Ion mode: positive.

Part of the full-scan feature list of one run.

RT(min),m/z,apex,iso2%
16.73,601.545,1.4e2,-
16.73,658.510,1.3e2,-
16.73,675.661,1.2e2,-
16.73,354.297,9.7e1,-
16.73,567.449,9.7e1,-
16.73,444.357,7.7e1,-
16.73,788.618,7.2e1,-
16.73,772.605,6.5e1,-
16.73,352.310,6.2e1,-
16.73,497.379,5.8e1,-
16.73,816.636,4.7e1,-
16.74,571.487,1.9e2,-
16.74,668.603,1.4e2,-
16.74,682.619,1.4e2,-
16.74,599.523,1.4e2,-
16.74,663.658,1.3e2,-
16.74,485.491,7.1e1,-
16.74,291.258,5.7e1,-
16.75,380.323,1.1e2,-
16.75,369.324,1.1e2,-
16.75,458.373,7.7e1,-
16.75,920.714,5.6e1,-
16.76,411.368,1.1e2,-
16.76,597.509,1.0e2,-
16.76,724.657,8.7e1,-
16.77,380.331,1.1e2,-
16.77,612.649,9.4e1,-
16.77,742.579,5.9e1,-
16.77,718.553,5.2e1,-
16.78,499.409,1.5e2,-
16.78,716.560,1.0e2,-
16.78,539.433,1.0e2,-
16.78,611.488,8.4e1,-
16.78,273.173,7.1e1,-
16.79,649.643,1.7e2,-
16.79,454.374,1.2e2,-
16.79,625.510,1.1e2,-
16.79,689.670,8.6e1,-
16.79,617.480,8.3e1,-
16.79,471.476,6.1e1,-
16.79,793.575,5.6e1,-
16.79,363.297,5.1e1,-
16.79,617.583,1.9e2,-
16.79,434.376,1.3e2,-
16.79,367.307,1.2e2,-
16.79,718.717,9.8e1,-
16.79,687.667,9.3e1,-
16.79,511.401,9.2e1,-
16.79,716.700,9.0e1,-
16.79,398.373,6.9e1,-
16.79,731.567,6.0e1,-
16.80,712.633,1.5e2,-
16.80,569.473,1.5e2,-
16.80,394.342,1.2e2,-
16.80,540.436,1.2e2,-
16.80,694.710,1.1e2,-
16.80,427.399,1.0e2,-
16.80,851.250,8.7e1,-
16.80,663.488,8.5e1,-
16.80,747.573,7.9e1,-
16.80,431.345,7.1e1,-
16.80,402.308,6.5e1,-
16.80,414.402,6.0e1,-
16.80,585.615,5.5e1,-
16.80,345.255,5.2e1,-
16.81,626.564,1.9e2,-
16.81,527.433,1.7e2,-
16.81,497.488,1.7e2,-
16.81,639.547,1.1e2,-
16.81,497.385,1.0e2,-
16.81,598.631,9.6e1,-
16.81,671.627,9.5e1,-
16.81,429.323,9.4e1,-
16.81,746.576,9.2e1,-
16.81,850.250,9.2e1,-
16.81,486.505,6.9e1,-
16.82,654.589,1.9e2,-
16.82,559.488,1.8e2,-
16.82,410.369,1.7e2,-
16.82,425.384,1.5e2,-
16.82,413.282,1.5e2,-
16.82,397.348,1.0e2,-
16.82,468.378,1.0e2,-
16.82,706.719,1.0e2,-
16.82,699.631,9.9e1,-
16.82,679.684,9.7e1,-
16.82,727.665,9.0e1,-
16.82,365.294,6.1e1,-
16.82,384.359,5.9e1,-
16.83,500.421,1.3e2,-
16.83,700.677,1.1e2,-
16.83,624.538,1.0e2,-
16.83,653.559,9.7e1,-
16.83,709.580,7.4e1,-
16.83,370.337,6.6e1,-
16.83,430.348,6.2e1,-
16.83,693.699,5.6e1,-
16.84,557.470,2.0e2,-
16.84,627.547,1.5e2,-
16.84,726.644,1.3e2,-
16.84,419.343,1.2e2,-
16.84,669.583,1.2e2,-
16.84,720.734,6.5e1,-
16.84,472.486,5.9e1,-
16.84,692.583,5.9e1,-
16.84,732.560,4.8e1,-
16.84,453.413,1.7e2,-
16.84,483.469,1.5e2,-
16.84,423.363,1.5e2,-
16.84,513.517,1.3e2,-
16.84,666.684,1.3e2,-
16.84,691.523,6.6e1,-
16.84,355.308,6.0e1,-
16.85,597.620,1.9e2,-
16.85,543.459,1.9e2,-
16.85,613.534,1.6e2,-
16.85,714.679,1.2e2,-
16.85,377.302,9.6e1,-
16.85,691.692,8.8e1,-
16.85,730.720,7.2e1,-
16.85,384.363,6.6e1,-
16.85,418.341,6.5e1,-
16.85,719.568,6.0e1,-
16.85,550.184,5.9e1,-
16.86,655.570,1.4e2,-
16.86,419.338,1.2e2,-
16.86,483.386,1.1e2,-
16.86,731.583,7.9e1,-
16.86,540.167,7.9e1,-
16.86,645.481,5.7e1,-
16.86,920.710,4.8e1,-
16.87,603.568,1.9e2,-
16.87,652.675,1.7e2,-
16.87,570.591,1.5e2,-
16.87,584.618,1.2e2,-
16.87,666.559,1.0e2,-
16.87,458.374,9.3e1,-
16.87,626.668,7.3e1,-
16.87,442.348,6.6e1,-
16.87,402.301,6.1e1,-
16.87,675.522,6.0e1,-
16.88,474.405,1.5e2,-
16.88,611.625,1.5e2,-
16.88,692.707,1.2e2,-
16.88,457.352,8.9e1,-
16.89,413.277,1.1e2,-
16.89,500.521,7.3e1,-
16.89,703.684,7.1e1,-
16.89,444.363,7.1e1,-
16.90,649.640,1.9e2,-
16.90,557.465,1.9e2,-
16.90,545.475,1.9e2,-
16.90,500.414,1.3e2,-
16.90,335.287,1.1e2,-
16.90,102.095,7.1e1,-
16.90,428.425,7.1e1,-
16.90,487.397,2.0e2,-
16.90,645.613,1.8e2,-
16.90,668.612,1.8e2,-
16.90,473.388,1.5e2,-
16.90,514.436,1.4e2,-
16.90,685.601,1.4e2,-
16.90,625.512,8.3e1,-
16.91,475.400,2.0e2,-
16.91,568.478,1.6e2,-
16.91,659.622,1.5e2,-
16.91,443.342,1.2e2,-
16.91,406.343,9.6e1,-
16.91,583.492,9.1e1,-
16.91,533.379,6.3e1,-
16.91,471.471,5.9e1,-
16.91,217.112,5.7e1,-
16.92,666.680,1.3e2,-
16.92,357.272,1.2e2,-
16.92,732.727,7.6e1,-
16.92,617.467,6.9e1,-
16.92,370.344,5.4e1,-
16.93,501.415,1.8e2,-
16.93,601.546,1.6e2,-
16.93,691.686,9.5e1,-
16.93,511.393,8.9e1,-
16.93,701.670,8.5e1,-
16.93,404.327,5.9e1,-
16.94,410.369,1.7e2,-
16.94,421.358,1.1e2,-
16.94,542.574,9.5e1,-
16.94,683.619,8.2e1,-
16.94,705.531,6.5e1,-
16.94,1068.943,5.1e1,-
16.95,474.410,1.7e2,-
16.95,785.464,1.4e2,-
16.95,739.497,1.2e2,-
16.95,382.341,9.7e1,-
16.95,720.422,9.3e1,-
16.95,489.419,1.9e2,-
16.95,698.455,1.5e2,-
16.95,743.437,1.5e2,-
16.95,790.582,1.0e2,-
16.95,716.694,1.0e2,-
16.95,706.710,9.6e1,-
